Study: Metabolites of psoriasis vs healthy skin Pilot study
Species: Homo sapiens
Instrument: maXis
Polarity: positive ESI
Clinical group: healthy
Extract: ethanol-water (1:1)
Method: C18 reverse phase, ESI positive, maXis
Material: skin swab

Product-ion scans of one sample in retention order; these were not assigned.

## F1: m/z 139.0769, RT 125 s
* 97.0637 -> 79
* 102.9722 -> 100
* 115.9723 -> 86
* 116.9656 -> 86
* 121.0360 -> 67
* 121.9717 -> 71

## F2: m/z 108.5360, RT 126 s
* 89.5022 -> 33
* 90.0126 -> 29
* 97.5134 -> 66
* 98.5130 -> 100
* 101.2603 -> 11

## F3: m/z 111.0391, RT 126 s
* 79.0165 -> 89
* 86.8775 -> 35
* 87.0024 -> 100
* 88.0208 -> 66
* 96.0101 -> 61
* 97.0259 -> 70
* 98.9373 -> 24
* 98.9789 -> 17
* 99.0145 -> 66
* 100.0299 -> 43
* 105.0114 -> 47
* 107.0893 -> 8

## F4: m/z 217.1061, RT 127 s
* 97.0658 -> 60
* 109.0650 -> 45
* 139.0784 -> 12
* 142.9807 -> 31
* 144.0788 -> 49
* 150.8277 -> 5
* 162.1788 -> 30
* 165.0599 -> 33
* 166.0959 -> 17
* 173.0786 -> 42
* 181.0821 -> 39
* 183.1012 -> 65
* 187.9706 -> 62
* 188.0524 -> 22
* 201.1074 -> 46
* 212.9611 -> 37
* 217.1063 -> 100

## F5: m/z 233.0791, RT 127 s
* 100.9885 -> 33
* 125.0960 -> 24
* 142.9498 -> 19
* 157.0828 -> 34
* 171.0645 -> 22
* 173.0750 -> 22
* 173.1195 -> 31
* 188.1342 -> 34
* 199.1319 -> 20
* 210.2574 -> 32
* 213.1353 -> 34
* 213.9778 -> 29
* 217.1076 -> 40
* 218.1270 -> 29
* 222.0791 -> 29
* 225.0664 -> 19
* 230.1559 -> 32
* 233.0751 -> 100

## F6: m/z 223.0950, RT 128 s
* 146.0468 -> 53
* 151.0695 -> 32
* 159.9710 -> 42
* 162.0827 -> 68
* 163.0509 -> 67
* 165.0931 -> 38
* 169.0838 -> 42
* 170.0934 -> 35
* 178.0267 -> 64
* 179.1106 -> 41
* 181.0072 -> 32
* 182.0464 -> 37
* 182.9784 -> 32
* 183.0994 -> 24
* 185.9646 -> 35
* 187.0968 -> 45
* 205.1633 -> 58
* 223.0951 -> 100

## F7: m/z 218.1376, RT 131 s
* 87.9592 -> 30
* 99.0442 -> 23
* 103.9101 -> 16
* 107.0501 -> 23
* 137.0973 -> 23
* 139.1135 -> 23
* 153.0895 -> 29
* 165.0905 -> 22
* 167.0657 -> 18
* 169.0475 -> 25
* 183.1016 -> 100
* 183.1396 -> 23
* 184.1044 -> 27
* 193.2124 -> 18
* 200.0839 -> 17
* 201.0834 -> 16
* 201.1161 -> 23
* 202.1108 -> 29

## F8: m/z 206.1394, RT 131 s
* 99.0797 -> 26
* 111.0839 -> 40
* 151.0792 -> 100
* 156.1051 -> 34
* 164.0831 -> 35
* 171.1034 -> 35
* 187.0178 -> 26
* 187.0586 -> 29
* 187.1293 -> 36
* 190.1189 -> 25
* 195.0293 -> 29
* 198.9719 -> 40

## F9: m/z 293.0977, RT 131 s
* 91.0530 -> 33
* 122.0793 -> 21
* 128.0684 -> 31
* 132.0699 -> 34
* 160.0582 -> 100
* 160.0944 -> 28
* 181.0873 -> 22
* 183.1073 -> 26
* 197.0780 -> 24
* 233.0783 -> 31
* 234.0779 -> 19
* 241.0392 -> 20
* 257.0622 -> 24
* 258.1726 -> 46
* 273.9363 -> 30
* 276.1807 -> 20
* 288.0883 -> 19
* 293.0997 -> 63

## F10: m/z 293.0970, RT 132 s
* 119.0474 -> 40
* 122.0815 -> 54
* 132.0637 -> 100
* 139.0454 -> 49
* 146.0831 -> 53
* 148.9511 -> 45
* 160.0648 -> 83
* 163.0355 -> 51
* 176.0968 -> 66
* 178.0690 -> 54
* 209.1546 -> 47
* 229.1073 -> 38
* 263.1472 -> 56
* 274.1699 -> 44
* 275.1616 -> 45
* 276.1785 -> 73
* 277.1165 -> 47
* 291.0888 -> 39

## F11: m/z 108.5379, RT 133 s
* 87.0016 -> 45
* 98.5106 -> 100

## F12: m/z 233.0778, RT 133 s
* 101.0784 -> 41
* 113.0389 -> 30
* 125.0982 -> 38
* 135.0797 -> 42
* 155.0785 -> 33
* 167.0760 -> 28
* 173.0802 -> 37
* 187.0831 -> 26
* 195.9549 -> 47
* 197.1129 -> 30
* 197.1506 -> 39
* 199.0953 -> 25
* 211.0680 -> 59
* 217.1094 -> 100
* 222.0878 -> 39
* 231.0917 -> 26

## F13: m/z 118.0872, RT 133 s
* 78.4731 -> 22
* 99.4521 -> 6
* 107.5155 -> 36
* 109.3600 -> 26
* 118.0854 -> 100

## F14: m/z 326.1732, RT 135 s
* 115.0707 -> 15
* 123.0522 -> 20
* 153.0675 -> 20
* 173.0044 -> 19
* 231.1643 -> 18
* 247.1453 -> 17
* 257.1548 -> 15
* 265.1539 -> 15
* 280.1657 -> 68
* 281.0795 -> 16
* 281.1729 -> 24
* 285.2776 -> 15
* 291.1618 -> 18
* 301.9470 -> 16
* 306.1691 -> 14
* 307.2379 -> 18
* 324.1161 -> 17
* 326.1716 -> 100

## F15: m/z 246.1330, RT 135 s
* 86.0217 -> 40
* 95.0454 -> 71
* 97.0638 -> 41
* 99.0442 -> 56
* 102.0541 -> 30
* 111.0819 -> 51
* 132.0287 -> 100
* 141.0570 -> 29
* 153.0896 -> 40
* 188.9914 -> 47
* 198.1204 -> 36
* 200.1205 -> 78
* 202.1335 -> 28
* 205.1292 -> 29
* 206.9325 -> 39
* 224.9262 -> 62
* 227.1259 -> 36
* 246.1304 -> 43

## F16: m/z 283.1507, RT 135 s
* 100.9865 -> 27
* 121.0339 -> 28
* 127.0357 -> 28
* 191.1181 -> 15
* 198.0281 -> 27
* 201.1229 -> 21
* 223.1320 -> 26
* 240.9930 -> 24
* 247.2422 -> 20
* 248.9801 -> 16
* 255.0233 -> 22
* 265.1377 -> 15
* 266.1519 -> 18
* 266.2524 -> 26
* 266.9015 -> 18
* 267.1387 -> 22
* 281.1329 -> 17
* 283.1538 -> 100

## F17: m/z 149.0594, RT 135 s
* 123.0809 -> 30
* 130.0083 -> 34
* 149.0615 -> 100

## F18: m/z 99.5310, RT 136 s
* 90.5246 -> 100
* 98.0219 -> 44
* 99.5314 -> 37

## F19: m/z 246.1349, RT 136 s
* 86.0254 -> 38
* 86.1010 -> 100
* 95.0512 -> 31
* 101.0564 -> 34
* 111.0777 -> 43
* 125.8397 -> 51
* 132.0301 -> 97
* 153.0920 -> 29
* 167.0735 -> 40
* 169.1211 -> 29
* 170.0908 -> 35
* 177.0863 -> 35
* 188.1369 -> 35
* 209.1806 -> 26
* 211.1287 -> 73
* 213.1207 -> 43
* 215.9451 -> 30
* 229.1418 -> 37

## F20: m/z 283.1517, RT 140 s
* 86.0991 -> 38
* 131.0552 -> 44
* 162.0674 -> 32
* 168.1337 -> 30
* 173.0984 -> 37
* 198.0755 -> 16
* 203.0842 -> 46
* 207.1069 -> 40
* 242.1113 -> 38
* 249.1494 -> 31
* 266.2003 -> 32
* 267.1548 -> 30
* 281.1460 -> 28
* 283.1551 -> 100

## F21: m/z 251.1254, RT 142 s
* 122.0859 -> 26
* 135.1005 -> 25
* 146.0467 -> 17
* 167.0400 -> 28
* 177.0466 -> 27
* 193.0439 -> 21
* 199.1458 -> 25
* 208.0664 -> 28
* 210.1189 -> 34
* 215.1191 -> 8
* 216.0736 -> 20
* 233.1543 -> 19
* 238.0762 -> 40
* 251.1277 -> 100

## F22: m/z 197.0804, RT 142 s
* 109.0588 -> 43
* 111.0776 -> 71
* 113.0199 -> 40
* 125.0594 -> 45
* 139.0385 -> 50
* 151.0384 -> 54
* 151.0670 -> 39
* 155.0760 -> 40
* 179.0732 -> 61
* 179.0935 -> 35
* 182.0587 -> 52
* 197.0801 -> 100

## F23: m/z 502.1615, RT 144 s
* 160.0265 -> 70
* 203.0644 -> 65
* 241.1411 -> 51
* 245.1336 -> 46
* 255.1725 -> 60
* 257.1388 -> 53
* 279.9407 -> 76
* 281.1361 -> 48
* 283.1463 -> 53
* 312.9790 -> 56
* 349.0694 -> 100
* 361.0408 -> 58
* 371.0626 -> 58
* 384.1344 -> 50
* 443.0587 -> 51
* 471.9611 -> 68
* 475.1190 -> 66
* 485.2690 -> 58

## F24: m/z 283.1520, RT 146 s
* 185.1008 -> 21
* 187.1049 -> 15
* 197.1144 -> 26
* 207.1385 -> 37
* 210.9238 -> 37
* 210.9700 -> 29
* 217.1153 -> 26
* 229.1407 -> 17
* 241.0239 -> 48
* 249.1182 -> 31
* 249.1496 -> 30
* 265.1378 -> 28
* 266.1530 -> 31
* 267.1647 -> 20
* 283.1516 -> 100

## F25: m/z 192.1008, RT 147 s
* 88.0395 -> 35
* 89.9392 -> 43
* 119.0844 -> 35
* 129.0535 -> 25
* 135.0382 -> 30
* 135.0821 -> 22
* 145.0563 -> 38
* 160.0492 -> 46
* 167.9741 -> 30
* 168.9830 -> 37
* 192.1007 -> 100

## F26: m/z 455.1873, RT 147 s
* 140.0672 -> 25
* 172.9940 -> 28
* 176.0878 -> 31
* 224.1101 -> 27
* 225.1171 -> 24
* 239.0902 -> 100
* 240.1174 -> 29
* 241.1381 -> 22
* 273.0620 -> 24
* 273.1803 -> 25
* 301.0979 -> 30
* 303.1331 -> 43
* 325.0366 -> 28
* 326.0517 -> 28
* 342.9828 -> 28
* 387.8802 -> 29
* 419.2153 -> 28
* 453.2201 -> 34

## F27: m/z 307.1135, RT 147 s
* 127.0324 -> 17
* 141.0487 -> 15
* 142.0197 -> 17
* 143.0616 -> 18
* 149.0726 -> 15
* 169.0446 -> 24
* 170.0468 -> 22
* 189.0570 -> 16
* 220.0714 -> 38
* 221.0692 -> 13
* 238.0835 -> 42
* 239.0858 -> 14
* 262.2550 -> 15
* 283.0628 -> 15
* 289.2774 -> 16
* 289.9371 -> 13
* 305.1717 -> 15
* 307.1104 -> 100

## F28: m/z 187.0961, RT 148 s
* 96.0909 -> 37
* 123.0815 -> 75
* 139.9801 -> 27
* 141.0830 -> 39
* 142.0173 -> 54
* 152.0828 -> 37
* 153.0896 -> 42
* 168.9856 -> 58
* 171.0983 -> 73
* 175.0289 -> 44
* 182.1564 -> 7
* 187.0982 -> 100

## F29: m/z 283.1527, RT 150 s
* 98.9867 -> 23
* 113.9665 -> 18
* 121.0688 -> 40
* 157.0876 -> 21
* 172.0903 -> 25
* 191.1014 -> 19
* 193.0217 -> 38
* 196.0077 -> 14
* 209.1143 -> 14
* 214.1433 -> 13
* 223.0932 -> 23
* 229.1194 -> 29
* 245.0712 -> 24
* 260.0637 -> 30
* 261.0300 -> 23
* 265.1425 -> 31
* 265.2605 -> 14
* 283.1546 -> 100

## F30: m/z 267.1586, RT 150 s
* 96.9737 -> 35
* 113.1298 -> 37
* 121.1016 -> 46
* 137.0949 -> 39
* 145.0585 -> 42
* 152.0483 -> 47
* 157.0527 -> 44
* 159.0822 -> 32
* 207.0639 -> 32
* 207.1354 -> 47
* 213.1090 -> 36
* 222.0699 -> 34
* 231.1399 -> 46
* 249.1118 -> 60
* 249.1524 -> 46
* 258.0767 -> 33
* 258.8981 -> 43
* 267.1594 -> 100

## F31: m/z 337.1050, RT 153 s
* 93.0691 -> 64
* 99.0461 -> 82
* 122.0837 -> 70
* 141.0923 -> 74
* 158.0934 -> 82
* 173.1272 -> 47
* 215.0549 -> 100
* 217.0536 -> 76
* 253.0744 -> 76
* 255.1184 -> 79
* 275.7488 -> 36
* 279.1695 -> 58
* 298.0696 -> 49
* 300.8182 -> 37
* 318.2020 -> 72

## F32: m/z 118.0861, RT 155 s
* 77.8001 -> 4
* 98.9571 -> 17
* 118.0858 -> 100

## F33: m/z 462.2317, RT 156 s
* 87.0425 -> 22
* 103.0385 -> 22
* 113.8817 -> 21
* 175.1092 -> 19
* 193.0836 -> 21
* 196.1108 -> 20
* 200.0811 -> 19
* 228.9209 -> 20
* 247.1329 -> 37
* 248.1369 -> 20
* 265.1436 -> 100
* 266.1450 -> 56
* 285.1065 -> 20
* 337.1501 -> 20
* 373.1487 -> 21
* 399.2218 -> 20
* 422.2242 -> 20
* 445.2219 -> 24

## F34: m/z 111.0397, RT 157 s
* 82.9665 -> 100
* 82.9791 -> 39

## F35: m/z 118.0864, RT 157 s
* 75.8174 -> 29
* 100.0438 -> 22
* 100.0716 -> 27
* 118.0882 -> 100

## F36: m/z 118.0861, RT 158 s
* 111.0651 -> 20
* 112.8446 -> 19
* 118.0868 -> 100

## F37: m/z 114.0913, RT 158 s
* 84.4434 -> 16
* 92.5234 -> 69
* 114.0898 -> 100

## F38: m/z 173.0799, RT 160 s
* 109.0640 -> 61
* 114.0961 -> 50
* 126.1008 -> 74
* 127.0401 -> 40
* 129.0467 -> 32
* 139.0854 -> 44
* 155.0661 -> 44
* 155.1132 -> 46
* 160.0592 -> 72
* 170.0415 -> 27
* 173.0809 -> 100

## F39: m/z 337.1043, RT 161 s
* 107.0501 -> 86
* 123.0817 -> 59
* 125.0982 -> 60
* 131.0279 -> 75
* 189.1443 -> 72
* 195.7990 -> 51
* 204.1166 -> 29
* 226.2158 -> 81
* 245.0214 -> 29
* 254.9914 -> 75
* 277.1205 -> 46
* 278.0148 -> 52
* 285.1467 -> 62
* 292.9743 -> 69
* 301.1459 -> 56
* 303.1086 -> 34
* 318.1656 -> 46
* 337.1025 -> 100

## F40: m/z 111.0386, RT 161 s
* 88.0170 -> 53
* 99.0141 -> 100
* 108.0169 -> 48

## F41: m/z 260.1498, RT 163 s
* 99.0817 -> 66
* 123.1448 -> 100
* 125.1027 -> 82
* 129.0941 -> 65
* 139.1088 -> 75
* 143.0717 -> 84
* 151.1160 -> 86
* 173.0828 -> 75
* 207.0984 -> 78
* 209.1503 -> 74
* 212.1670 -> 83
* 215.0667 -> 77
* 225.1564 -> 81
* 226.1951 -> 87
* 227.0899 -> 81
* 227.1625 -> 73
* 241.1010 -> 75
* 245.1648 -> 62

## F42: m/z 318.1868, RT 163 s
* 107.0687 -> 39
* 107.0831 -> 36
* 111.0442 -> 56
* 149.0580 -> 39
* 164.1112 -> 32
* 166.0959 -> 44
* 187.1103 -> 37
* 201.0214 -> 34
* 205.0779 -> 30
* 229.1165 -> 32
* 234.1206 -> 46
* 247.0279 -> 45
* 249.0522 -> 39
* 269.0852 -> 39
* 277.0347 -> 42
* 283.1062 -> 35
* 283.1531 -> 100
* 284.1675 -> 32

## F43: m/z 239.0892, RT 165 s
* 99.0460 -> 10
* 99.0896 -> 9
* 105.0683 -> 8
* 109.1002 -> 7
* 122.0727 -> 10
* 151.1134 -> 7
* 157.1649 -> 10
* 161.0742 -> 9
* 162.9644 -> 10
* 163.0750 -> 8
* 181.0872 -> 7
* 199.0879 -> 8
* 206.0354 -> 7
* 206.0981 -> 7
* 223.1339 -> 11
* 228.1544 -> 8
* 235.1283 -> 10
* 239.0914 -> 100

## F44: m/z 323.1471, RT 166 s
* 107.0871 -> 94
* 120.0821 -> 86
* 123.0388 -> 100
* 163.1117 -> 84
* 179.1077 -> 69
* 205.0350 -> 87
* 223.1110 -> 77
* 225.0631 -> 94
* 231.0542 -> 99
* 239.0835 -> 74
* 247.1295 -> 86
* 251.1364 -> 74
* 289.1655 -> 79
* 293.1342 -> 69
* 305.0637 -> 83
* 305.1817 -> 89
* 313.9819 -> 70
* 321.1963 -> 80

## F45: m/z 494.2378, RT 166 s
* 149.0579 -> 47
* 151.1109 -> 49
* 159.1148 -> 66
* 180.0832 -> 53
* 181.0516 -> 59
* 185.0790 -> 61
* 201.0889 -> 50
* 231.0734 -> 47
* 250.1010 -> 48
* 253.1147 -> 54
* 263.1311 -> 48
* 279.1397 -> 100
* 280.1508 -> 53
* 283.1628 -> 68
* 289.1046 -> 69
* 297.1489 -> 59
* 325.1473 -> 51
* 351.2453 -> 56

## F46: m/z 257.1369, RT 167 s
* 101.0604 -> 39
* 105.0337 -> 22
* 113.0960 -> 39
* 123.0786 -> 30
* 127.9694 -> 30
* 133.9592 -> 34
* 155.0364 -> 42
* 181.1194 -> 35
* 182.0383 -> 29
* 200.0923 -> 35
* 217.0741 -> 34
* 221.1497 -> 26
* 223.1326 -> 36
* 224.1337 -> 26
* 236.1171 -> 39
* 240.1265 -> 30
* 241.9536 -> 22
* 257.1365 -> 100

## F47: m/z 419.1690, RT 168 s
* 118.0907 -> 23
* 172.0616 -> 23
* 205.0806 -> 25
* 211.0651 -> 23
* 221.1349 -> 29
* 231.1037 -> 40
* 235.0979 -> 24
* 241.0639 -> 30
* 243.0619 -> 36
* 249.1104 -> 100
* 255.0930 -> 26
* 272.1428 -> 25
* 280.1003 -> 23
* 290.1649 -> 29
* 315.0938 -> 22
* 330.1200 -> 22
* 341.2250 -> 23
* 350.2886 -> 28

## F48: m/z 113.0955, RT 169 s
* 95.0860 -> 100
* 113.0960 -> 98

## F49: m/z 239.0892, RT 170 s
* 103.0606 -> 5
* 120.0811 -> 7
* 123.0417 -> 7
* 149.0603 -> 7
* 149.1283 -> 4
* 165.0521 -> 6
* 165.0853 -> 5
* 175.0734 -> 4
* 179.0997 -> 4
* 190.0914 -> 6
* 192.1145 -> 5
* 203.0104 -> 4
* 204.9951 -> 7
* 207.0782 -> 7
* 220.1013 -> 6
* 223.1228 -> 5
* 224.1217 -> 4
* 239.0895 -> 100

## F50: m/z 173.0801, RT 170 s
* 110.1034 -> 27
* 111.0419 -> 31
* 137.0949 -> 27
* 149.0360 -> 35
* 155.0710 -> 30
* 163.0609 -> 33
* 165.9984 -> 20
* 173.0795 -> 100

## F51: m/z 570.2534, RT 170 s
* 151.0401 -> 43
* 181.0488 -> 75
* 189.0910 -> 31
* 189.1333 -> 31
* 199.0587 -> 36
* 205.0834 -> 38
* 219.0996 -> 100
* 237.1203 -> 48
* 238.0716 -> 32
* 238.1129 -> 43
* 307.1122 -> 34
* 309.1326 -> 53
* 324.1552 -> 36
* 325.0900 -> 65
* 334.1017 -> 33
* 343.0966 -> 32
* 356.2180 -> 40
* 503.9874 -> 34

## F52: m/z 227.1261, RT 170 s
* 110.1013 -> 24
* 121.0998 -> 20
* 127.1140 -> 21
* 130.0966 -> 25
* 133.1082 -> 23
* 147.0815 -> 22
* 147.1418 -> 29
* 149.0552 -> 22
* 151.1109 -> 25
* 164.0703 -> 24
* 167.1067 -> 21
* 176.0375 -> 21
* 184.9816 -> 22
* 191.1124 -> 20
* 206.0782 -> 36
* 210.1652 -> 22
* 211.0939 -> 34
* 227.1253 -> 100

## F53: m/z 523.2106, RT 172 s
* 104.0722 -> 7
* 137.0744 -> 7
* 169.0473 -> 22
* 185.0817 -> 9
* 219.0982 -> 12
* 220.0679 -> 23
* 227.1736 -> 7
* 235.0430 -> 9
* 238.0780 -> 23
* 283.1414 -> 8
* 297.1402 -> 7
* 305.1346 -> 7
* 307.1133 -> 100
* 308.1155 -> 9
* 315.1243 -> 8
* 498.9880 -> 8
* 503.3048 -> 9
* 520.3355 -> 16

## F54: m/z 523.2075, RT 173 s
* 125.0975 -> 53
* 133.0885 -> 50
* 177.1655 -> 48
* 181.0489 -> 85
* 209.1572 -> 53
* 213.1148 -> 66
* 220.0666 -> 46
* 268.1629 -> 53
* 281.1371 -> 48
* 283.0826 -> 46
* 306.1375 -> 67
* 307.1126 -> 67
* 308.1531 -> 64
* 311.1106 -> 58
* 325.2406 -> 52
* 458.1356 -> 50
* 507.4969 -> 100
* 521.2814 -> 51

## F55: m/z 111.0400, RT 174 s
* 87.0054 -> 81
* 88.0245 -> 100
* 96.0110 -> 65
* 97.0246 -> 84
* 99.0141 -> 83
* 100.0358 -> 52
* 100.9206 -> 25

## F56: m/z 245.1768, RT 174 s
* 83.0824 -> 51
* 109.0712 -> 55
* 128.0797 -> 54
* 129.0535 -> 68
* 137.8969 -> 46
* 149.0968 -> 50
* 149.1308 -> 51
* 208.1009 -> 47
* 209.1522 -> 88
* 210.1535 -> 100
* 211.0565 -> 62
* 211.1287 -> 62
* 211.1692 -> 44
* 212.1264 -> 46
* 221.1527 -> 54
* 226.1771 -> 44
* 232.0083 -> 46
* 232.0477 -> 57

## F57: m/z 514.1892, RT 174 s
* 101.0684 -> 30
* 137.0572 -> 29
* 156.0803 -> 32
* 181.0538 -> 100
* 181.0820 -> 30
* 217.0625 -> 25
* 233.0572 -> 29
* 240.9991 -> 27
* 242.1454 -> 30
* 271.1180 -> 27
* 272.1133 -> 28
* 273.1046 -> 28
* 284.1105 -> 25
* 297.2501 -> 26
* 349.1177 -> 26
* 401.0591 -> 24
* 476.2377 -> 27
* 489.1524 -> 25

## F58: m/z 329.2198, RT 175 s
* 121.0098 -> 43
* 133.0656 -> 51
* 137.0612 -> 45
* 147.1202 -> 39
* 149.0615 -> 100
* 157.0653 -> 45
* 165.1262 -> 40
* 193.1571 -> 40
* 195.0654 -> 43
* 213.0887 -> 47
* 235.1162 -> 49
* 239.0710 -> 40
* 263.1054 -> 40
* 269.1470 -> 50
* 275.2040 -> 62
* 311.1199 -> 61
* 313.1478 -> 50
* 329.2197 -> 81

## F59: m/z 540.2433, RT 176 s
* 178.0903 -> 27
* 181.0486 -> 100
* 201.0552 -> 18
* 204.1081 -> 20
* 205.0408 -> 21
* 207.1126 -> 20
* 219.1027 -> 52
* 267.1570 -> 18
* 284.1138 -> 18
* 309.1642 -> 18
* 311.1423 -> 22
* 331.1495 -> 21
* 333.0452 -> 18
* 404.4861 -> 19
* 415.1667 -> 18
* 432.4774 -> 28
* 493.1967 -> 24
* 519.0038 -> 19

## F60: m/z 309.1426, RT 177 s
* 133.1000 -> 25
* 181.0525 -> 18
* 193.1211 -> 19
* 199.0643 -> 18
* 199.1429 -> 19
* 238.0791 -> 17
* 239.0760 -> 16
* 242.0648 -> 16
* 247.1263 -> 18
* 263.1021 -> 31
* 266.1581 -> 16
* 268.0848 -> 21
* 270.9993 -> 21
* 275.1561 -> 33
* 286.0786 -> 21
* 288.0785 -> 17
* 307.1535 -> 22
* 309.1445 -> 100

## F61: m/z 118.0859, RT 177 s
* 117.0689 -> 33
* 117.9697 -> 23
* 118.0855 -> 100
* 118.5339 -> 7

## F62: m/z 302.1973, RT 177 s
* 101.0564 -> 44
* 111.1195 -> 44
* 127.0762 -> 45
* 167.1016 -> 40
* 169.0836 -> 41
* 181.0470 -> 100
* 185.1222 -> 42
* 188.0959 -> 44
* 209.1919 -> 42
* 223.0932 -> 43
* 264.1220 -> 43
* 267.1614 -> 68
* 268.1727 -> 53
* 270.0609 -> 41
* 272.1328 -> 42
* 279.0549 -> 42
* 283.1695 -> 46
* 291.1024 -> 41

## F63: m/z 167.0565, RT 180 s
* 125.0226 -> 20
* 131.9512 -> 15
* 142.0551 -> 12
* 149.0447 -> 22
* 150.0499 -> 20
* 151.0240 -> 16
* 152.1097 -> 4
* 167.0549 -> 100

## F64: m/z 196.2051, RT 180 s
* 89.0571 -> 22
* 101.9517 -> 22
* 114.1237 -> 27
* 123.0808 -> 28
* 131.9443 -> 22
* 132.0928 -> 26
* 137.0578 -> 24
* 137.9646 -> 18
* 149.1356 -> 20
* 151.1018 -> 30
* 165.0292 -> 21
* 166.0061 -> 20
* 166.0830 -> 8
* 179.1025 -> 14
* 180.0375 -> 32
* 196.2045 -> 100

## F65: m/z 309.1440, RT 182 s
* 80.9473 -> 24
* 121.0296 -> 23
* 139.0549 -> 26
* 168.0771 -> 35
* 181.0489 -> 37
* 182.0652 -> 19
* 185.8318 -> 26
* 220.0661 -> 23
* 235.1255 -> 22
* 238.0732 -> 19
* 249.1307 -> 30
* 265.1571 -> 25
* 271.1534 -> 22
* 292.1483 -> 24
* 293.1277 -> 21
* 307.1558 -> 29
* 307.1829 -> 22
* 309.1470 -> 100

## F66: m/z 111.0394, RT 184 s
* 87.0035 -> 42
* 88.0230 -> 100
* 97.0266 -> 61
* 99.0006 -> 26
* 100.0298 -> 81

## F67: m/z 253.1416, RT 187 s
* 135.1120 -> 20
* 179.0679 -> 27
* 181.0525 -> 38
* 181.1248 -> 27
* 191.1454 -> 37
* 193.0852 -> 27
* 207.0954 -> 32
* 209.1517 -> 25
* 213.0423 -> 30
* 219.1145 -> 32
* 234.1265 -> 16
* 235.1619 -> 28
* 237.0772 -> 16
* 237.1078 -> 18
* 237.1537 -> 30
* 243.2571 -> 40
* 253.1401 -> 100

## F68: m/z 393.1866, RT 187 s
* 101.0604 -> 29
* 121.0426 -> 31
* 123.1183 -> 24
* 127.1118 -> 24
* 149.0239 -> 31
* 152.1464 -> 29
* 167.0400 -> 29
* 167.0688 -> 42
* 179.0732 -> 24
* 257.2439 -> 24
* 264.1367 -> 45
* 266.1387 -> 26
* 281.1126 -> 23
* 285.1232 -> 31
* 343.7155 -> 30
* 361.1540 -> 31
* 371.6525 -> 30
* 393.1877 -> 100

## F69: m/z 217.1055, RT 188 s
* 101.0583 -> 48
* 115.0770 -> 35
* 123.0829 -> 39
* 124.0840 -> 32
* 151.0774 -> 52
* 155.0711 -> 47
* 155.1056 -> 42
* 173.0820 -> 64
* 176.0348 -> 45
* 183.1341 -> 48
* 194.9404 -> 35
* 195.0486 -> 24
* 198.1286 -> 46
* 199.0727 -> 45
* 199.1428 -> 45
* 201.1171 -> 52
* 204.0853 -> 41
* 217.1040 -> 100

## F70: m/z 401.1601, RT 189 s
* 111.0440 -> 40
* 167.0693 -> 73
* 179.0784 -> 40
* 211.0924 -> 100
* 219.0791 -> 61
* 223.0990 -> 44
* 247.0805 -> 60
* 252.1107 -> 41
* 259.8745 -> 40
* 276.0790 -> 57
* 281.1325 -> 41
* 291.0997 -> 53
* 295.1320 -> 45
* 318.1168 -> 41
* 351.1219 -> 49
* 371.1637 -> 50
* 383.1530 -> 72
* 401.1544 -> 50

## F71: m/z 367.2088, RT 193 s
* 99.0520 -> 26
* 107.0522 -> 39
* 139.0759 -> 27
* 149.0894 -> 35
* 154.1194 -> 32
* 195.1042 -> 29
* 211.0882 -> 22
* 223.1318 -> 48
* 287.1240 -> 23
* 293.1717 -> 26
* 333.2011 -> 29
* 346.1782 -> 29
* 349.2000 -> 56
* 351.2106 -> 23
* 352.1886 -> 26
* 365.1549 -> 49
* 365.1932 -> 39
* 367.2076 -> 100

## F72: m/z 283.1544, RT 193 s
* 99.0465 -> 41
* 125.0546 -> 29
* 127.0759 -> 30
* 139.0736 -> 32
* 141.0475 -> 43
* 143.0686 -> 33
* 186.0078 -> 32
* 208.0864 -> 44
* 225.0512 -> 33
* 228.0644 -> 32
* 241.0175 -> 30
* 243.0308 -> 44
* 244.0298 -> 39
* 260.1631 -> 34
* 261.0440 -> 100
* 268.1239 -> 34
* 278.0612 -> 33
* 279.0513 -> 53

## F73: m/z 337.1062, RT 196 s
* 89.9411 -> 29
* 115.0367 -> 30
* 143.1115 -> 32
* 150.0962 -> 33
* 181.1142 -> 31
* 224.0863 -> 33
* 254.8457 -> 33
* 279.1266 -> 37
* 279.1897 -> 30
* 283.0929 -> 32
* 283.1531 -> 31
* 297.1440 -> 30
* 301.1531 -> 30
* 301.1807 -> 34
* 317.1606 -> 46
* 335.1892 -> 33
* 335.2440 -> 34
* 337.1063 -> 100

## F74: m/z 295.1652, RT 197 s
* 99.0818 -> 38
* 121.0375 -> 47
* 122.0421 -> 34
* 127.0738 -> 33
* 141.0889 -> 39
* 147.1130 -> 31
* 153.0896 -> 39
* 162.0650 -> 33
* 175.1157 -> 32
* 176.0192 -> 39
* 189.1199 -> 38
* 199.1178 -> 32
* 237.1111 -> 36
* 249.0993 -> 32
* 255.0424 -> 35
* 267.0900 -> 31
* 286.1112 -> 34
* 295.1634 -> 100
